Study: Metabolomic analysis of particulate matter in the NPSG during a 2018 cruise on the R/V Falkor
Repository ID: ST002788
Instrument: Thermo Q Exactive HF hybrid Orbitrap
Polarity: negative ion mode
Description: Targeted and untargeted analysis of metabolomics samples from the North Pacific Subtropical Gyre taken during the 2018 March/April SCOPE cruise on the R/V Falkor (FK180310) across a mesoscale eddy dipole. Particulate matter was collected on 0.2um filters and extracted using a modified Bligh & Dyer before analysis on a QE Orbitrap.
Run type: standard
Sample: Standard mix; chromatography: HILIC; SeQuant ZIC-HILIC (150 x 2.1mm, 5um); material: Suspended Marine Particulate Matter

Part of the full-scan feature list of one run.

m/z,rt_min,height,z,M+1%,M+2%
60.979,3.58,1.6e5,-,-,-
255.089,3.58,1.5e5,-,-,-
136.990,3.60,1.8e5,-,-,-
171.102,3.60,1.6e5,-,-,-
227.346,3.60,1.5e5,-,-,-
275.114,3.60,1.4e5,-,-,-
84.008,3.60,1.4e5,-,-,-
168.004,3.60,8.7e4,-,-,-
117.928,3.61,6.7e4,-,-,-
60.870,3.63,4.4e5,-,-,-
185.045,3.63,2.0e5,-,-,-
136.076,3.63,1.1e5,-,-,-
171.067,3.66,3.8e5,-,-,-
121.040,3.66,1.5e5,-,-,-
108.019,3.66,1.2e5,-,-,-
241.108,3.66,1.1e5,-,-,-
275.150,3.66,7.7e4,-,-,-
130.040,3.67,4.3e5,-,-,-
131.035,3.67,3.1e5,-,-,-
133.040,3.67,1.3e5,-,-,-
96.984,3.67,9.9e4,-,-,-
157.015,3.69,1.4e5,-,-,-
61.027,3.70,2.9e5,-,-,-
238.948,3.70,1.3e5,-,-,-
117.091,3.70,1.2e5,-,-,-
144.056,3.72,1.6e5,-,-,-
220.178,3.72,7.4e4,-,-,-
60.869,3.73,4.2e5,-,-,-
60.957,3.73,2.5e5,-,-,-
283.082,3.75,3.6e5,-,-,-
97.065,3.75,2.0e5,-,-,-
116.927,3.78,5.1e5,-,-,-
129.055,3.78,4.5e5,-,-,-
80.916,3.78,4.0e5,-,-,-
227.092,3.78,1.1e5,-,-,-
338.910,3.78,9.7e4,-,-,-
111.044,3.78,9.4e4,-,-,-
78.918,3.79,3.8e5,-,-,-
129.018,3.79,1.8e5,-,-,-
213.073,3.79,1.1e5,-,-,-
105.045,3.81,5.7e5,-,-,-
121.051,3.81,5.5e5,-,-,-
171.067,3.81,4.9e5,-,-,-
130.040,3.81,4.8e5,-,-,-
134.035,3.81,4.5e5,-,-,-
131.035,3.81,4.4e5,-,-,-
147.066,3.81,4.0e5,-,-,-
148.051,3.81,3.6e5,-,-,-
136.051,3.81,3.4e5,-,-,-
159.066,3.81,3.3e5,-,-,-
189.077,3.81,2.5e5,-,-,-
60.974,3.81,2.0e5,-,-,-
93.008,3.81,1.3e5,-,-,-
61.010,3.81,1.2e5,-,-,-
60.979,3.81,1.2e5,-,-,-
187.108,3.81,6.8e4,-,-,-
173.082,3.82,2.1e5,-,-,-
94.029,3.82,9.5e4,-,-,-
61.027,3.84,2.8e5,-,-,-
125.899,3.84,1.6e5,-,-,-
61.036,3.85,2.0e5,-,-,-
273.098,3.85,1.3e5,-,-,-
215.074,3.85,1.1e5,-,-,-
172.957,3.87,3.0e5,-,-,-
347.171,3.87,1.4e5,-,-,-
194.910,3.87,1.2e5,-,-,-
302.066,3.88,1.5e5,-,-,-
135.043,3.90,1.7e5,-,-,-
201.113,3.90,1.4e5,-,-,-
128.034,3.90,1.2e5,-,-,-
241.108,3.90,9.0e4,-,-,-
266.090,3.91,4.3e5,-,-,-
291.145,3.91,2.2e5,-,-,-
288.072,3.93,2.3e5,-,-,-
192.913,3.93,1.7e5,-,-,-
331.176,3.93,9.1e4,-,-,-
146.024,3.93,8.8e4,-,-,-
306.069,3.94,3.5e5,-,-,-
61.009,3.94,1.8e5,-,-,-
139.031,3.94,1.2e5,-,-,-
391.197,3.94,1.1e5,-,-,-
257.103,3.94,1.0e5,-,-,-
329.085,3.96,1.2e5,-,-,-
227.129,3.96,1.1e5,-,-,-
227.092,3.96,7.5e4,-,-,-
271.119,3.99,1.4e5,-,-,-
110.975,4.00,5.6e5,-,-,-
317.161,4.00,1.9e5,-,-,-
61.036,4.02,1.8e5,-,-,-
105.959,4.02,1.7e5,-,-,-
275.114,4.02,1.4e5,-,-,-
227.342,4.06,1.7e5,-,-,-
110.032,4.06,1.4e5,-,-,-
273.099,4.06,9.8e4,-,-,-
157.015,4.08,1.1e5,-,-,-
122.966,4.09,9.1e4,-,-,-
307.140,4.09,8.0e4,-,-,-
155.023,4.11,1.1e5,-,-,-
60.967,4.12,5.7e5,-,-,-
118.040,4.12,5.4e5,-,-,-
130.040,4.12,4.4e5,-,-,-
102.027,4.12,4.4e5,-,-,-
235.119,4.12,1.6e5,-,-,-
93.008,4.12,1.5e5,-,-,-
152.011,4.14,1.5e5,-,-,-
315.145,4.14,9.1e4,-,-,-
245.139,4.14,8.9e4,-,-,-
61.027,4.15,3.0e5,-,-,-
227.339,4.15,2.0e5,-,-,-
82.953,4.15,1.5e5,-,-,-
229.108,4.15,1.1e5,-,-,-
346.872,4.17,1.5e5,-,-,-
99.019,4.18,2.1e5,-,-,-
335.171,4.18,1.4e5,-,-,-
68.013,4.20,4.4e5,-,-,-
155.070,4.20,1.3e5,-,-,-
100.039,4.21,1.4e5,-,-,-
219.123,4.21,1.2e5,-,-,-
82.029,4.23,5.0e5,-,-,-
66.009,4.23,3.8e5,-,-,-
121.051,4.23,3.8e5,-,-,-
123.055,4.23,3.8e5,-,-,-
111.055,4.23,3.6e5,-,-,-
133.051,4.23,3.4e5,-,-,-
124.051,4.23,3.1e5,-,-,-
157.051,4.23,3.0e5,-,-,-
171.067,4.23,3.0e5,-,-,-
122.035,4.23,2.8e5,-,-,-
110.035,4.23,2.7e5,-,-,-
96.055,4.23,2.3e5,-,-,-
138.066,4.23,2.2e5,-,-,-
186.078,4.23,2.2e5,-,-,-
95.024,4.23,2.1e5,-,-,-
134.071,4.23,1.8e5,-,-,-
144.056,4.23,1.7e5,-,-,-
61.009,4.23,1.5e5,-,-,-
108.056,4.23,1.5e5,-,-,-
97.040,4.23,1.4e5,-,-,-
137.035,4.23,1.3e5,-,-,-
114.018,4.23,1.3e5,-,-,-
239.140,4.23,1.1e5,-,-,-
130.040,4.24,3.6e5,-,-,-
60.973,4.24,1.7e5,-,-,-
121.040,4.24,1.5e5,-,-,-
149.046,4.24,1.5e5,-,-,-
79.956,4.26,4.1e5,-,-,-
152.038,4.26,1.7e5,-,-,-
213.073,4.28,1.0e5,-,-,-
129.055,4.31,3.3e5,-,-,-
93.000,4.31,1.6e5,-,-,-
203.868,4.31,1.4e5,-,-,-
60.957,4.34,2.3e5,-,-,-
249.098,4.34,1.6e5,-,-,-
117.091,4.34,8.7e4,-,-,-
215.165,4.35,8.2e4,-,-,-
315.145,4.37,1.1e5,-,-,-
60.979,4.38,1.3e5,-,-,-
89.023,4.38,1.1e5,-,-,-
107.933,4.38,7.1e4,-,-,-
65.013,4.40,2.3e5,-,-,-
227.201,4.40,8.5e4,-,-,-
219.175,4.41,4.1e5,-,-,-
103.039,4.41,1.1e5,-,-,-
275.114,4.41,1.0e5,-,-,-
96.008,4.41,1.0e5,-,-,-
109.995,4.43,1.1e5,-,-,-
257.139,4.43,8.3e4,-,-,-
241.108,4.45,9.1e4,-,-,-
60.974,4.46,1.9e5,-,-,-
61.010,4.46,1.7e5,-,-,-
282.962,4.46,1.5e5,-,-,-
213.073,4.46,1.2e5,-,-,-
303.145,4.48,7.4e4,-,-,-
82.040,4.49,5.6e5,-,-,-
171.067,4.49,4.5e5,-,-,-
121.051,4.49,4.3e5,-,-,-
118.040,4.49,3.7e5,-,-,-
133.051,4.49,3.1e5,-,-,-
163.062,4.49,2.4e5,-,-,-
99.019,4.49,2.3e5,-,-,-
173.082,4.49,1.8e5,-,-,-
198.078,4.49,1.6e5,-,-,-
137.035,4.49,1.1e5,-,-,-
229.108,4.49,1.1e5,-,-,-
82.029,4.51,4.1e5,-,-,-
148.051,4.51,3.3e5,-,-,-
233.103,4.51,1.0e5,-,-,-
199.097,4.51,8.1e4,-,-,-
186.078,4.54,2.5e5,-,-,-
273.098,4.54,1.6e5,-,-,-
74.032,4.55,2.0e5,-,-,-
122.966,4.55,1.0e5,-,-,-
126.904,4.55,8.5e4,-,-,-
60.869,4.57,5.6e5,-,-,-
125.899,4.57,1.3e5,-,-,-
284.268,4.60,1.4e5,-,-,-
60.967,4.61,5.1e5,-,-,-
336.328,4.61,2.3e5,-,-,-
219.124,4.61,1.1e5,-,-,-
137.940,4.63,8.6e4,-,-,-
